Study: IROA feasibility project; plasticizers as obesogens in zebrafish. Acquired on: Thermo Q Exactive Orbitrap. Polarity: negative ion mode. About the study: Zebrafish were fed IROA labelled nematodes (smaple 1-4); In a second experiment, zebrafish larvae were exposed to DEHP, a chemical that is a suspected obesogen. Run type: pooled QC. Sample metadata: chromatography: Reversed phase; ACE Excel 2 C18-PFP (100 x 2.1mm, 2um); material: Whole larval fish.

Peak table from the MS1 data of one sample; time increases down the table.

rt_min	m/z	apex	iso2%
0.73	267.036	2.9e5	-
0.73	96.960	2.1e5	-
0.73	365.090	1.9e5	-
0.73	199.019	1.6e5	-
0.73	162.040	1.6e5	-
0.73	275.054	1.5e5	-
0.73	237.025	6.7e4	-
0.73	286.059	6.6e4	-
0.73	100.016	5.8e4	-
0.73	195.811	4.1e5	-
0.73	411.093	4.0e5	-
0.73	199.805	3.2e5	-
0.73	122.975	2.7e5	-
0.73	177.034	2.1e5	-
0.73	154.928	2.0e5	-
0.73	140.986	1.6e5	-
0.73	247.040	1.5e5	-
0.73	296.037	1.2e5	-
0.73	251.041	1.2e5	-
0.73	154.027	6.1e4	-
0.74	245.043	4.1e5	-
0.74	96.969	2.2e5	-
0.74	162.920	1.5e5	-
0.74	239.041	1.5e5	-
0.74	209.030	1.3e5	-
0.74	381.084	1.3e5	-
0.74	74.961	1.2e5	-
0.74	126.987	1.1e5	-
0.74	410.099	6.8e4	-
0.74	81.978	6.0e4	-
0.74	191.020	4.3e5	-
0.74	103.003	2.8e5	-
0.74	352.093	2.3e5	-
0.74	457.100	2.1e5	-
0.74	335.022	2.1e5	-
0.74	154.898	1.9e5	-
0.74	167.997	1.6e5	-
0.74	183.006	1.6e5	-
0.74	306.099	1.6e5	-
0.74	195.992	1.5e5	-
0.74	465.087	1.5e5	-
0.74	554.158	1.4e5	-
0.74	146.866	1.4e5	-
0.74	274.025	1.3e5	-
0.74	205.052	2.9e5	-
0.74	383.100	2.8e5	-
0.74	555.155	2.6e5	-
0.74	176.005	2.5e5	-
0.74	321.043	2.0e5	-
0.74	240.033	1.6e5	-
0.74	339.110	1.6e5	-
0.74	263.022	1.6e5	-
0.74	547.169	1.4e5	-
0.74	152.996	1.4e5	-
0.74	156.895	1.2e5	-
0.74	160.038	1.1e5	-
0.74	382.105	6.8e4	-
0.74	464.090	5.1e4	-
0.74	253.010	5.0e4	-
0.75	309.100	2.7e5	-
0.75	189.035	1.4e5	-
0.75	285.942	1.2e5	-
0.75	138.971	1.0e5	-
0.75	511.126	6.6e4	-
0.75	313.042	6.3e4	-
0.75	172.005	6.1e4	-
0.75	206.001	4.3e5	-
0.75	350.031	4.1e5	-
0.75	352.027	3.3e5	-
0.75	114.984	3.0e5	-
0.75	249.042	2.7e5	-
0.75	166.043	2.6e5	-
0.75	159.024	2.1e5	-
0.75	262.074	2.0e5	-
0.75	227.984	2.0e5	-
0.75	203.983	1.7e5	-
0.75	283.945	1.5e5	-
0.75	219.978	1.4e5	-
0.75	351.074	1.4e5	-
0.75	136.007	1.1e5	-
0.75	381.111	1.0e5	-
0.75	250.093	9.8e4	-
0.75	144.869	9.5e4	-
0.75	248.046	8.5e4	-
0.75	379.067	7.9e4	-
0.75	288.053	2.9e5	-
0.75	407.989	1.9e5	-
0.75	196.054	1.8e5	-
0.75	409.985	1.6e5	-
0.76	265.073	3.6e5	-
0.76	100.004	2.4e5	-
0.76	309.064	2.4e5	-
0.76	175.072	2.0e5	-
0.76	171.006	1.3e5	-
0.76	264.077	1.1e5	-
0.76	214.700	1.1e5	-
0.76	102.056	1.0e5	-
0.76	337.061	9.2e4	-
0.76	247.027	8.3e4	-
0.76	321.062	7.5e4	-
0.76	337.093	6.1e4	-
0.76	143.035	3.6e5	-
0.76	185.022	3.5e5	-
0.76	71.013	2.5e5	-
0.76	199.969	2.4e5	-
0.76	257.054	1.8e5	-
0.76	163.006	1.6e5	-
0.76	403.147	1.3e5	-
0.76	168.028	1.2e5	-
0.76	319.090	1.0e5	-
0.76	138.023	1.0e5	-
0.76	94.980	7.9e4	-
0.76	258.924	7.1e4	-
0.76	244.026	7.0e4	-
0.76	280.004	6.6e4	-
0.76	307.047	6.5e4	-
0.76	235.027	6.3e4	-
0.76	278.057	4.5e5	-
0.76	188.024	2.9e5	-
0.76	232.015	2.7e5	-
0.76	377.086	2.1e5	-
0.76	131.035	1.7e5	-
0.76	121.944	1.1e5	-
0.76	187.019	9.6e4	-
0.76	283.078	9.6e4	-
0.76	205.083	9.2e4	-
0.76	489.151	8.2e4	-
0.76	349.058	7.7e4	-
0.76	253.049	6.2e4	-
0.76	549.174	5.0e4	-
0.77	212.062	3.3e5	-
0.77	119.947	3.2e5	-
0.77	258.056	2.1e5	-
0.77	258.023	1.8e5	-
0.77	290.006	1.7e5	-
0.77	307.115	1.4e5	-
0.77	200.016	1.3e5	-
0.77	344.101	1.2e5	-
0.77	286.065	1.1e5	-
0.77	139.985	8.6e4	-
0.77	167.056	7.3e4	-
0.77	146.966	6.1e4	-
0.77	259.050	6.1e4	-
0.77	202.012	5.8e4	-
0.77	192.988	4.2e5	-
0.77	235.062	1.5e5	-
0.77	392.131	1.0e5	-
0.77	237.084	8.0e4	-
0.77	84.009	6.5e4	-
0.77	175.085	6.2e4	-
0.77	85.029	6.0e4	-
0.77	354.151	5.4e4	-
0.77	302.100	4.1e5	-
0.77	264.084	1.4e5	-
0.77	194.985	1.3e5	-
0.77	116.046	9.8e4	-
0.77	347.093	6.9e4	-
0.77	143.046	5.1e4	-
0.77	223.994	5.1e4	-
0.78	312.942	2.2e5	-
0.78	216.938	1.9e5	-
0.78	315.093	1.8e5	-
0.78	247.007	1.5e5	-
0.78	221.997	1.4e5	-
0.78	120.013	1.1e5	-
0.78	220.007	8.4e4	-
0.78	308.098	2.2e5	-
0.78	128.980	7.5e4	-
0.78	271.067	6.8e4	-
0.78	237.014	6.2e4	-
0.78	356.119	6.2e4	-
0.78	424.920	6.1e4	-
0.78	118.015	5.3e4	-
0.78	102.956	2.6e5	-
0.79	431.104	5.0e4	-
0.79	90.992	2.1e5	-
0.79	228.960	1.9e5	-
0.79	88.899	7.9e4	-
0.80	261.073	1.9e5	-
0.80	193.013	1.3e5	-
0.80	160.061	1.1e5	-
0.80	306.926	1.1e5	-
0.80	164.927	1.1e5	-
0.80	89.009	1.0e5	-
0.80	266.981	7.0e4	-
0.80	132.067	6.9e4	-
0.80	114.031	6.4e4	-
0.80	351.021	6.2e4	-
0.80	176.936	5.3e4	-
0.80	166.029	5.2e4	-
0.80	425.041	2.0e5	-
0.80	430.144	1.7e5	-
0.80	310.078	1.2e5	-
0.80	174.956	1.1e5	-
0.80	97.004	1.0e5	-
0.80	228.996	7.0e4	-
0.80	441.016	6.2e4	-
0.80	266.087	5.0e4	-
0.80	162.077	4.2e5	-
0.80	88.983	1.4e5	-
0.80	178.983	1.4e5	-
0.80	206.067	1.3e5	-
0.80	162.977	7.2e4	-
0.80	249.042	5.9e4	-
0.80	134.993	5.1e4	-
0.81	99.008	4.0e5	-
0.81	329.039	2.2e5	14
0.81	84.951	2.2e5	-
0.81	201.054	9.7e4	-
0.81	419.033	9.0e4	-
0.81	220.082	5.1e4	-
0.81	207.014	3.6e5	-
0.81	211.070	1.6e5	-
0.81	154.965	5.9e4	-
0.82	149.009	4.2e5	-
0.82	700.251	2.2e5	-
0.82	90.992	2.1e5	-
0.82	722.234	1.9e5	26
0.82	253.057	9.1e4	-
0.82	817.336	5.0e4	-
0.82	282.082	2.6e5	-
0.82	163.061	1.7e5	-
0.82	269.087	7.2e4	-
0.82	251.041	6.4e4	-
0.82	425.111	5.5e4	-
0.82	194.103	1.9e5	-
0.82	297.045	1.8e5	-
0.82	210.007	1.1e5	-
0.82	165.077	1.0e5	-
0.82	184.075	9.0e4	-
0.82	353.010	7.6e4	-
0.82	506.159	7.5e4	-
0.82	173.007	7.1e4	-
0.82	131.010	6.3e4	-
0.83	290.952	2.4e5	-
0.83	281.052	2.1e5	-
0.83	300.039	2.1e5	-
0.83	291.599	2.0e5	-
0.83	416.165	1.3e5	-
0.83	180.033	1.1e5	-
0.83	803.356	9.4e4	-
0.83	89.075	6.8e4	-
0.83	444.093	6.0e4	-
0.83	88.900	6.0e4	-
0.83	587.277	5.8e4	-
0.83	154.982	5.3e4	-
0.83	789.373	1.6e5	-
0.83	708.255	3.4e5	-
0.83	261.042	3.1e5	-
0.83	219.031	1.1e5	-
0.83	114.019	8.9e4	-
0.83	643.106	8.6e4	-
0.83	130.014	7.9e4	-
0.83	133.033	5.9e4	-
0.84	203.001	5.8e4	-
0.84	233.078	3.8e5	-
0.84	260.045	1.0e5	-
0.84	86.024	8.6e4	-
0.84	239.077	8.2e4	-
0.84	628.142	7.5e4	-
0.84	409.074	7.2e4	-
0.84	174.040	6.5e4	-
0.84	239.040	6.1e4	-
0.84	627.092	6.0e4	-
0.85	247.027	1.3e5	-
0.85	263.059	8.5e4	-
0.85	100.988	8.5e4	-
0.85	919.232	1.5e5	-
0.85	628.094	5.6e4	-
0.85	621.124	3.9e5	-
0.85	627.136	2.6e5	-
0.85	182.013	9.0e4	-
0.85	935.192	8.6e4	-
0.85	75.008	4.4e5	-
0.85	189.021	1.1e5	-
0.85	270.028	7.9e4	-
0.86	127.051	2.0e5	-
0.86	897.246	1.2e5	-
0.86	913.209	1.1e5	-
0.86	86.024	8.0e4	-
0.86	287.053	1.2e5	-
0.86	387.115	1.2e5	-
0.86	639.095	9.5e4	-
0.86	431.102	9.2e4	-
0.86	347.004	1.2e5	-
0.86	951.167	7.3e4	-
0.86	233.047	7.1e4	-
0.86	341.109	5.5e4	-
0.87	636.087	3.5e5	-
0.87	177.004	1.1e5	-
0.87	568.157	9.6e4	-
0.87	276.067	5.3e4	-
0.87	658.065	1.8e5	-
0.87	426.082	1.4e5	-
0.87	119.976	6.7e4	-
0.87	237.050	6.0e4	-
0.87	133.992	2.9e5	-
0.87	629.115	2.5e5	-
0.87	660.043	1.2e5	-
0.87	343.006	1.1e5	-
0.87	661.051	8.7e4	-
0.88	631.087	1.2e5	-
0.88	134.990	8.5e4	-
0.88	99.008	1.3e5	-
0.88	274.104	1.1e5	-
0.88	921.205	8.0e4	-
0.88	160.061	7.4e4	-
0.89	714.246	1.4e5	-
0.89	134.028	9.1e4	-
0.89	277.104	8.6e4	-
0.89	246.086	7.7e4	-
0.89	231.062	6.8e4	-
0.89	290.560	3.0e5	-
0.89	273.073	2.4e5	-
0.89	389.053	1.3e5	-
0.89	290.099	3.0e5	-
0.89	157.098	1.4e5	-
0.89	217.082	1.1e5	-
0.89	203.103	1.1e5	-
0.89	86.024	9.9e4	-
0.89	913.209	7.1e4	-
0.90	187.072	4.3e5	-
0.90	202.095	3.5e5	-
0.90	291.602	2.5e5	-
0.90	289.069	2.0e5	-
0.90	158.106	1.9e5	-
0.90	143.083	1.9e5	-
0.90	736.221	1.5e5	-
0.90	245.078	1.0e5	-
0.90	407.076	8.4e4	-
0.90	88.966	8.1e4	-
0.90	778.156	7.7e4	-
0.90	649.078	1.4e5	-
0.90	768.165	9.0e4	-
0.90	132.995	8.3e4	-
0.90	645.085	4.0e5	60
0.90	290.574	1.1e5	-
0.90	776.153	1.1e5	-
0.91	88.983	1.2e5	-
0.91	919.233	7.7e4	-
0.91	207.014	4.3e5	-
0.91	88.965	7.2e4	-
0.91	667.067	5.1e4	-
0.91	90.992	1.9e5	-
0.91	460.101	5.6e4	-
0.92	89.075	5.1e4	-
0.92	138.056	1.3e5	-
0.92	157.037	9.2e4	-
0.92	425.041	6.0e4	-
0.92	264.965	5.9e4	-
0.92	198.049	5.2e4	-
0.92	419.025	8.3e4	-
0.92	404.063	6.2e4	-
0.92	71.013	6.1e4	-
0.92	86.024	5.0e4	-
0.93	182.045	3.4e5	-
0.93	329.029	1.5e5	-
0.93	291.220	1.3e5	-
0.93	291.595	1.1e5	-
0.93	171.077	5.7e4	-
0.94	203.103	5.1e4	-
0.94	178.044	9.8e4	-
0.94	927.362	8.3e4	-
0.94	798.198	5.6e4	-
0.94	766.260	3.1e5	-
0.94	117.019	1.1e5	-
0.95	905.381	4.0e5	15
0.95	151.007	3.1e5	-
0.95	474.170	1.7e5	-
0.95	190.018	1.3e5	-
0.95	613.294	2.8e5	6
0.95	767.266	9.4e4	-
0.95	782.228	7.7e4	-
0.95	157.871	5.2e4	-
0.96	542.182	1.2e5	-
0.96	703.290	1.1e5	-
0.96	198.071	7.0e4	-
0.96	774.403	5.2e4	-
0.96	87.008	3.2e5	-
0.96	112.040	1.5e5	-
0.96	120.038	9.6e4	-
0.96	89.074	6.9e4	-
0.96	173.093	2.2e5	-
0.96	196.075	2.1e5	-
0.96	501.195	1.1e5	-
0.96	88.900	8.1e4	-
0.96	564.165	6.9e4	-
0.96	635.273	6.3e4	-
0.97	180.878	1.3e5	-
0.97	193.035	6.8e4	-
0.97	248.114	5.0e4	-
0.97	178.880	2.9e5	-
0.97	155.046	1.3e5	-
0.97	102.019	1.0e5	-
0.97	341.090	9.2e4	-
0.97	219.080	1.7e5	-
0.98	96.960	9.5e4	-
0.98	196.028	7.3e4	-
0.98	425.041	5.8e4	-
0.99	287.835	6.0e4	-
